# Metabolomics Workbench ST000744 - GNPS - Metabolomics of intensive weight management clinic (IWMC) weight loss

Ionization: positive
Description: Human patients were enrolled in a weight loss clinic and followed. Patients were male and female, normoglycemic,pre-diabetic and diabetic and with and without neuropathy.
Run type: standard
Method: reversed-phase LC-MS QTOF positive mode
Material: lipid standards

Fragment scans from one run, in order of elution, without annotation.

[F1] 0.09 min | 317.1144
59.064 = 4
98.976 = 9
136.930 = 3
194.960 = 4
196.935 = 3
196.954 = 2
214.953 = 7
256.966 = 100
257.267 = 4
257.971 = 7
274.966 = 3
300.160 = 3
300.263 = 6
317.115 = 85

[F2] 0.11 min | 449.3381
59.063 = 45
88.113 = 2
196.912 = 3
222.939 = 4
291.200 = 4
301.149 = 2
388.930 = 6
388.965 = 4
389.029 = 1
389.246 = 1
449.343 = 100

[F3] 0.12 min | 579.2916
301.141 = 100
579.293 = 23

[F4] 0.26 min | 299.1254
59.061 = 9
96.948 = 14
130.934 = 80
150.021 = 4
151.024 = 6
153.009 = 8
180.973 = 8
186.995 = 100
216.943 = 6
238.972 = 4
243.056 = 43
257.960 = 9
280.922 = 6
281.241 = 4

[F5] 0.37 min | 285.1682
59.061 = 10
120.963 = 10
120.983 = 19
134.999 = 100
155.026 = 36
173.036 = 10
202.962 = 24
203.029 = 10
203.060 = 50
224.058 = 21
225.045 = 10
225.119 = 9
229.096 = 24
267.194 = 12

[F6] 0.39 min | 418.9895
104.993 = 30
140.104 = 4
141.108 = 3
172.979 = 16
186.996 = 87
254.983 = 74
255.058 = 6
268.999 = 100
276.957 = 3
301.141 = 4
336.994 = 4
337.050 = 7
337.177 = 3
418.991 = 80

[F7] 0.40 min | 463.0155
135.002 = 52
186.993 = 4
217.007 = 6
217.083 = 10
244.945 = 2
269.001 = 5
299.009 = 100
299.084 = 5
322.981 = 2
381.085 = 7
381.122 = 3
381.197 = 3
402.934 = 2
463.016 = 48

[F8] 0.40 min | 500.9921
104.992 = 15
172.977 = 5
186.995 = 54
223.098 = 6
254.983 = 36
268.998 = 92
336.997 = 3
337.130 = 3
351.003 = 10
418.990 = 43
433.008 = 24
440.984 = 5
441.102 = 3
500.991 = 100

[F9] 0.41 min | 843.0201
268.999 = 28
350.994 = 9
433.003 = 44
515.006 = 58
596.997 = 14
679.005 = 25
679.028 = 11
679.059 = 9
760.997 = 16
782.945 = 8
783.005 = 8
783.052 = 8
783.282 = 8
843.017 = 100

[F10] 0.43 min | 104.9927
51.025 = 1
58.067 = 1
59.072 = 2
60.083 = 3
61.087 = 4
64.017 = 83
73.038 = 1
77.041 = 1
104.993 = 100

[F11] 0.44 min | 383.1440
301.142 = 100
383.144 = 11

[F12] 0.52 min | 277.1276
98.975 = 22
115.040 = 22
139.002 = 6
157.018 = 12
157.049 = 100
158.010 = 12
199.028 = 7
203.092 = 40
217.048 = 13
221.119 = 9
231.086 = 9
235.174 = 7
259.182 = 6
260.153 = 8

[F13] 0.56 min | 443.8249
185.122 = 100

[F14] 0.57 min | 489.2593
59.061 = 1
60.051 = 1
74.099 = 5
75.103 = 1
86.061 = 1
102.129 = 21
103.087 = 36
103.131 = 4
105.070 = 1
119.089 = 1
387.173 = 3
387.189 = 1
472.274 = 1
489.266 = 100

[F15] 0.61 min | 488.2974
59.063 = 1
74.098 = 13
100.113 = 1
101.071 = 1
101.108 = 1
102.129 = 19
119.087 = 1
281.141 = 1
387.183 = 1
415.212 = 2
486.746 = 1
488.300 = 100

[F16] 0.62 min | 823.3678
409.162 = 28
437.194 = 100
823.365 = 38

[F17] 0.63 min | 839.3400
425.137 = 29
453.165 = 100
839.342 = 30

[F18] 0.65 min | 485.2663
71.062 = 35
71.091 = 1
124.991 = 1
185.013 = 1
245.059 = 2
365.078 = 1
365.098 = 1
415.207 = 2
425.128 = 7
485.265 = 100

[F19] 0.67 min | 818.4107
119.085 = 9
135.079 = 2
281.139 = 4
295.122 = 2
387.181 = 24
404.206 = 16
415.210 = 100
432.238 = 50
818.409 = 44

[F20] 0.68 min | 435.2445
108.088 = 2
119.085 = 15
120.089 = 16
121.094 = 5
135.082 = 8
136.082 = 5
137.089 = 4
157.082 = 2
283.141 = 2
283.154 = 4
416.897 = 3
417.216 = 4
418.224 = 100
435.250 = 39

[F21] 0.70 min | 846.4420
119.086 = 8
135.081 = 2
281.138 = 5
415.211 = 100
432.237 = 52
846.442 = 42

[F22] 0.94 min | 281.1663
98.975 = 2
121.029 = 3
122.030 = 2
123.034 = 2
127.090 = 2
149.024 = 57
150.027 = 65
151.028 = 100
164.922 = 3
205.087 = 4
206.086 = 3
206.096 = 5
207.090 = 17
281.164 = 31

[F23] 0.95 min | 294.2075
57.074 = 7
133.103 = 12
145.067 = 7
161.095 = 68
165.052 = 11
175.114 = 8
179.106 = 16
199.147 = 4
203.106 = 47
221.117 = 100
235.167 = 6
277.185 = 54
277.207 = 6
294.210 = 65

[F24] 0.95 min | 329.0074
59.060 = 3
98.985 = 90
174.989 = 29
176.985 = 32
183.058 = 5
209.090 = 10
251.000 = 4
252.989 = 6
252.997 = 19
255.123 = 14
269.193 = 17
312.309 = 6
329.003 = 100

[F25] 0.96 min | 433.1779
59.067 = 4
91.058 = 4
119.085 = 57
120.082 = 7
120.090 = 13
135.079 = 19
136.082 = 12
281.124 = 4
282.137 = 13
350.984 = 17
414.966 = 8
416.220 = 100
416.277 = 10
433.175 = 27

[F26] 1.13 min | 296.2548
57.073 = 1
121.029 = 3
149.023 = 100
205.086 = 18
279.159 = 25
296.256 = 18

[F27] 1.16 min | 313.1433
59.061 = 2
91.055 = 61
98.979 = 1
121.028 = 3
149.023 = 100
205.087 = 33
212.052 = 1
212.089 = 1
212.132 = 1
239.071 = 7
271.950 = 2
296.152 = 3
296.267 = 8
313.146 = 52

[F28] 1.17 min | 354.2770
57.070 = 2
59.061 = 2
59.070 = 3
88.113 = 100
103.080 = 2
128.950 = 2
187.955 = 2
253.146 = 3
271.937 = 23
289.952 = 4
313.216 = 2
319.263 = 4
337.214 = 5
354.277 = 96

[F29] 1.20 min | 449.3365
59.063 = 41
171.140 = 5
283.020 = 2
284.923 = 2
284.997 = 6
327.041 = 3
363.986 = 3
380.953 = 3
388.961 = 4
389.047 = 5
407.165 = 4
414.249 = 3
414.295 = 3
449.333 = 100

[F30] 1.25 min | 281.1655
93.035 = 1
121.028 = 3
122.031 = 3
123.036 = 3
149.023 = 55
150.026 = 81
151.028 = 100
160.995 = 1
205.088 = 4
206.089 = 10
207.090 = 19
236.933 = 1
239.145 = 1
281.166 = 27
